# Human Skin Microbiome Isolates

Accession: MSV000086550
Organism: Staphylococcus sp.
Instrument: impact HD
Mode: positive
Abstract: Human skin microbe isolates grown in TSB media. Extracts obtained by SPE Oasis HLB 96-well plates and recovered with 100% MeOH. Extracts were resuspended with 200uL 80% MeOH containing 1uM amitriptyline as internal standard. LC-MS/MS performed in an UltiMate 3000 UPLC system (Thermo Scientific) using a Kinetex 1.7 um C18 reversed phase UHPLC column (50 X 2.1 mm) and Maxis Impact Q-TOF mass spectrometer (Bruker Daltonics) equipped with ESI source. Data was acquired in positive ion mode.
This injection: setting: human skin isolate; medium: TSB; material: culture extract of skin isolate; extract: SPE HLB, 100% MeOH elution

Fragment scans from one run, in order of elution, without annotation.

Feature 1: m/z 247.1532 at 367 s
Product m/z: 154.055 148.066 125.066 124.064 120.056 107.035 103.029 98.034 83.031
rel_int: 5 34 5 100 24 21 8 8 5

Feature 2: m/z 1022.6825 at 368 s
Product m/z: 1022.682 1005.675 1004.670 910.598 909.597 697.440 687.458 686.454 685.451 681.480 667.440 583.414 582.410 572.364 564.400 554.354 526.358 470.326 469.324 459.278 451.313 442.269 441.266 395.259 360.205 356.235 342.194 338.224 328.178 326.234 245.173 229.103 227.161 201.106 199.164 86.069
rel_int: 85 9 13 8 14 12 8 38 100 15 11 10 33 9 15 15 9 8 32 8 25 11 50 10 12 21 16 30 25 10 12 13 31 10 13 13

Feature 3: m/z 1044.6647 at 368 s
Product m/z: 1044.665 800.481
rel_int: 100 1

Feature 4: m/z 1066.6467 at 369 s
Product m/z: 1066.646 1063.634 1062.631 1051.646 1050.640 1049.643 1048.636 1046.662 1045.659 1044.662 1030.617 730.425 729.414 725.479 724.463
rel_int: 100 1 2 1 1 2 5 1 3 2 1 1 1 1 1

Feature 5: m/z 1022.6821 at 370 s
Product m/z: 1022.682 1005.675 1004.669 994.687 909.597 697.439 687.457 686.453 685.451 681.480 667.439 583.413 582.410 572.366 564.400 554.353 526.358 470.326 469.324 459.277 451.312 442.269 441.266 395.258 360.206 356.236 342.193 338.224 328.178 326.234 245.173 229.103 227.161 201.107 199.164 86.069
rel_int: 84 8 13 9 14 12 10 39 100 15 10 12 34 10 15 17 8 9 34 10 24 11 50 11 13 21 16 30 25 10 12 13 34 9 13 14

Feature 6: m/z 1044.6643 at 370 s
Product m/z: 1044.664 800.479 707.434
rel_int: 100 1 1

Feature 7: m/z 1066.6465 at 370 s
Product m/z: 1066.647 1064.636 1063.676 1051.654 1050.639 1049.644 1048.636 1046.658 1045.666 1044.658 1030.635 730.430 724.462 684.466
rel_int: 100 1 1 1 1 3 8 1 3 4 1 1 1 1

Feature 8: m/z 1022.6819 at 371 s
Product m/z: 1022.681 1005.674 1004.670 909.591 697.439 687.456 686.454 685.450 681.479 667.438 583.415 582.410 572.364 564.398 554.352 526.357 470.328 469.325 459.278 455.283 451.312 442.269 441.266 395.259 360.205 356.235 342.194 338.224 328.177 326.234 245.172 229.104 227.161 201.107 199.164 86.070
rel_int: 81 9 11 14 13 8 34 100 15 10 12 35 9 13 19 9 9 41 9 9 30 12 54 11 16 22 19 30 31 12 16 18 35 12 17 17

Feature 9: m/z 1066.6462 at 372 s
Product m/z: 1066.641 1063.686 1062.648 1049.650 1048.642 1044.677 729.416 724.475
rel_int: 100 2 3 6 4 4 4 2

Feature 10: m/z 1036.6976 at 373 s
Product m/z: 1036.698 1019.687 1018.686 1008.704 924.611 923.607 810.523 711.453 695.497 687.456 686.453 685.451 667.437 597.429 596.426 578.416 554.353 483.340 465.327 459.275 455.281 442.270 441.265 423.254 395.257 370.251 360.204 352.240 342.193 328.176 245.173 229.103 227.160 201.105 199.164 86.069
rel_int: 80 8 11 8 10 16 9 11 16 11 36 100 11 12 33 14 15 29 19 9 13 11 44 8 9 19 10 25 19 21 12 16 25 9 14 11

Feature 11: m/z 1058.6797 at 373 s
Product m/z: 1058.680
rel_int: 100

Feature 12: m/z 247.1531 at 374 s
Product m/z: 165.092 154.054 148.065 125.066 124.063 120.057 107.036 83.033
rel_int: 9 12 19 5 100 18 9 5

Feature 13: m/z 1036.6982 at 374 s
Product m/z: 1036.697 1018.687 1008.703 923.612 711.456 695.497 687.457 686.454 685.451 667.439 597.431 596.427 578.415 572.365 554.353 484.342 483.340 465.328 459.276 455.283 442.270 441.266 423.255 395.259 370.251 360.205 352.241 342.194 328.178 326.234 245.172 229.104 227.161 201.107 199.164 86.069
rel_int: 86 12 9 13 10 15 9 38 100 10 11 30 14 8 16 8 30 22 8 9 11 47 8 9 20 12 28 14 21 10 12 11 29 8 12 11

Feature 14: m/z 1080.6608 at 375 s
Product m/z: 1080.662 1077.652 1076.658 1064.662 1063.659 1062.654 1060.696 1059.682 1058.682 1044.658 1036.691 739.486 738.479 729.410
rel_int: 100 1 1 2 4 5 1 2 5 1 1 1 1 1

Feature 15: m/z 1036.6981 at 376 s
Product m/z: 1036.697 1018.687 1008.703 923.612 711.456 695.497 687.457 686.454 685.451 667.439 597.429 596.427 578.415 572.364 554.354 526.357 484.343 483.340 465.328 459.277 455.283 442.268 441.266 395.259 370.252 360.205 352.240 342.194 328.178 326.235 245.172 229.104 227.161 201.107 199.164 86.069
rel_int: 85 12 9 14 11 14 9 39 100 10 11 33 15 10 19 8 9 35 24 9 9 12 54 10 21 13 29 17 25 9 13 15 32 9 13 13

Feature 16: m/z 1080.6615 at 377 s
Product m/z: 1080.661 1077.631 1076.672 1064.665 1063.660 1062.653 1060.693 1059.681 1058.673 1045.659 1044.630 1038.691 1036.691 982.663 739.472 738.478 729.409 716.502 698.477 542.262
rel_int: 100 1 1 1 3 7 1 2 4 1 1 1 1 1 1 1 2 1 1 1

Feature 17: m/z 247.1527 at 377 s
Product m/z: 165.095 154.053 148.067 125.065 124.064 120.059 107.037 98.035
rel_int: 8 6 30 5 100 13 12 4

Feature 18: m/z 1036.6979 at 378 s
Product m/z: 1036.697 1018.686 1008.702 923.611 711.456 695.498 687.457 686.453 685.451 667.438 597.429 596.426 578.415 572.366 554.353 526.356 484.343 483.340 465.329 459.276 455.282 442.270 441.266 395.260 370.252 360.205 352.240 342.194 328.178 326.234 245.172 229.104 227.161 201.107 199.164 86.069
rel_int: 78 12 8 15 11 15 9 37 100 9 12 34 16 11 18 9 9 35 26 9 10 14 53 10 24 14 33 17 25 10 13 16 34 11 14 14

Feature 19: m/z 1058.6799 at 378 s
Product m/z: 1058.680 814.502 707.429
rel_int: 100 1 1

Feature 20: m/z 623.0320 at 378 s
Product m/z: 623.031 559.016 558.015 541.007 540.004 478.983 477.985 475.990 457.981 455.983 415.966 413.971 395.960 393.964 353.947 352.935 351.952 333.940 331.944 329.949 311.938 291.928 290.917 289.931 287.935 269.924
rel_int: 87 4 29 10 100 4 39 22 5 21 13 15 4 21 5 4 8 4 12 4 4 5 4 6 4 5

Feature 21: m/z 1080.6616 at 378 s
Product m/z: 1080.663 1077.280 1064.667 1063.644 1062.654 1059.679 1058.680 1036.696 738.477 729.414
rel_int: 100 1 1 2 7 1 2 1 2 1

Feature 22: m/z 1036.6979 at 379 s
Product m/z: 1036.697 1018.684 923.610 711.455 695.496 687.457 686.454 685.450 667.442 597.430 596.426 578.417 572.363 554.353 526.358 484.340 483.339 465.329 459.278 455.281 442.271 441.266 423.253 395.259 370.252 360.205 352.241 342.195 328.178 326.234 245.172 229.104 227.160 201.107 199.163 86.069
rel_int: 76 12 16 11 16 10 40 100 10 12 33 14 10 18 9 9 34 22 10 8 12 52 8 9 23 12 30 18 27 9 13 14 36 12 12 15

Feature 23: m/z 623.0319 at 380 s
Product m/z: 623.031 558.014 541.003 540.003 478.982 477.986 475.990 457.980 455.983 415.967 413.971 395.961 393.964 373.958 353.946 351.951 333.940 331.944 329.949 291.928 290.917 289.932 287.937 269.925 125.969
rel_int: 87 35 9 100 4 38 22 7 21 13 13 4 22 4 4 9 4 13 4 4 5 7 4 4 4

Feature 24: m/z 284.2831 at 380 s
Product m/z: 284.283 228.220 131.049 116.083 111.059 102.065 95.060
rel_int: 100 6 4 6 4 12 4

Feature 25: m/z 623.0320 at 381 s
Product m/z: 623.032 558.015 541.008 540.004 477.986 475.990 457.978 455.982 415.967 413.971 411.976 395.960 393.964 391.970 373.958 353.947 351.951 349.956 333.940 331.944 329.949 311.938 291.928 290.916 289.932 287.937 274.921 269.924 125.969
rel_int: 75 34 9 100 38 23 7 21 14 14 3 4 28 3 5 4 10 4 3 14 5 5 4 4 8 4 4 5 3

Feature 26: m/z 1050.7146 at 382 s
Product m/z: 1050.712 1046.669 1033.695 1032.712 938.627 937.637 919.610 824.544 779.526 711.453 709.512 700.468 699.467 681.453 597.429 596.426 586.386 578.420 568.370 484.342 483.339 473.293 466.332 465.329 456.288 455.282 370.252 360.205 352.237 342.193 340.250 245.172 229.104 227.160 199.164 86.070
rel_int: 90 31 10 14 15 21 10 16 10 13 24 44 100 11 17 33 12 20 17 11 42 13 13 24 15 60 14 24 22 41 10 11 23 32 18 12

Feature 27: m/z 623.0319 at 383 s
Product m/z: 623.032 559.020 558.016 541.006 540.004 478.982 477.985 475.990 457.978 455.982 415.966 413.971 395.961 393.964 391.968 373.956 353.946 352.937 351.952 333.937 331.945 329.949 311.938 292.912 291.926 290.916 289.931 287.936 274.920 269.926 247.919 204.958 125.968
rel_int: 83 3 35 9 100 4 42 25 7 23 16 17 6 28 4 6 6 3 12 4 15 5 4 3 4 6 9 6 4 5 3 4 5

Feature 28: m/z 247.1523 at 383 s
Product m/z: 165.095 154.054 149.071 148.065 125.067 124.063 120.057 107.036 98.034 83.033
rel_int: 8 20 3 25 9 100 14 12 6 6

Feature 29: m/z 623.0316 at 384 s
Product m/z: 623.031 559.018 558.015 541.007 540.004 478.985 477.986 475.990 457.979 455.983 415.967 413.972 395.959 393.964 391.969 373.956 353.948 351.952 333.940 331.944 329.950 311.938 309.941 291.928 290.917 289.932 287.936 269.925 125.968
rel_int: 84 4 37 11 100 4 37 23 7 20 13 17 5 27 4 5 6 10 4 15 5 5 4 5 6 9 6 4 4

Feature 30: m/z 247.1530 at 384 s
Product m/z: 165.094 154.053 148.067 125.065 124.064 120.056 107.037 98.035
rel_int: 9 8 20 6 100 11 5 4

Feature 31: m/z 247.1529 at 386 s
Product m/z: 165.093 154.052 148.067 125.067 124.064 120.056 107.035 98.034 91.029 83.032 70.034
rel_int: 10 12 20 4 100 8 9 3 4 5 3

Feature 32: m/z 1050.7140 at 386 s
Product m/z: 1050.716 1033.706 1032.709 1022.723 951.636 937.627 725.474 709.502 686.453 685.449 667.449 611.444 610.440 592.430 572.366 554.355 526.355 498.359 497.357 480.348 479.343 459.282 455.280 442.267 441.266 395.257 384.267 366.256 360.201 342.194 328.177 245.174 229.101 227.162 199.162 86.070
rel_int: 77 9 9 11 8 17 15 14 41 100 10 17 24 18 9 16 11 8 29 10 18 11 12 8 43 11 22 33 11 24 13 13 16 28 7 7

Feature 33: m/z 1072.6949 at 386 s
Product m/z: 1072.697 1058.670
rel_int: 100 1

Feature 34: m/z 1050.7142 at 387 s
Product m/z: 1050.714 1032.692 1022.728 937.633 824.538 725.473 709.514 691.505 687.466 686.450 685.449 667.440 611.450 610.441 592.433 586.374 572.367 554.351 498.358 497.356 479.354 459.273 455.281 442.271 441.267 384.268 367.258 366.257 342.196 328.177 245.172 229.102 227.161 201.107 199.162 86.069
rel_int: 66 12 9 16 8 13 17 9 10 31 100 9 9 34 20 9 12 16 9 30 14 13 10 18 49 23 10 19 21 13 18 13 37 14 19 19

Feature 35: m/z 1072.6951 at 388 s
Product m/z: 1072.695 959.608 828.520
rel_int: 100 1 1

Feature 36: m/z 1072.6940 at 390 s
Product m/z: 1072.698 523.479 299.251
rel_int: 100 2 2

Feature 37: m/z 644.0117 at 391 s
Product m/z: 642.406 641.601 640.589 312.289 311.282 284.254 283.253 256.226 255.219 184.871
rel_int: 6 9 5 5 22 25 100 6 28 7

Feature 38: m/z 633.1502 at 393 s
Product m/z: 633.150 631.480 631.406 630.472 361.024 295.146 284.996 223.049 184.871
rel_int: 100 4 2 2 2 2 3 2 2

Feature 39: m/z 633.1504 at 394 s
Product m/z: 633.150 631.456 630.415 359.021 357.060 356.060 299.051 286.996 285.000 225.029 223.049 184.871 123.017
rel_int: 100 3 2 2 3 2 2 2 3 3 2 3 2

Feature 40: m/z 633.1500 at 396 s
Product m/z: 633.148 631.484 598.896 373.084 357.060 355.062 329.231 301.048 300.051 223.078 209.060
rel_int: 100 4 4 3 5 3 5 5 3 7 3
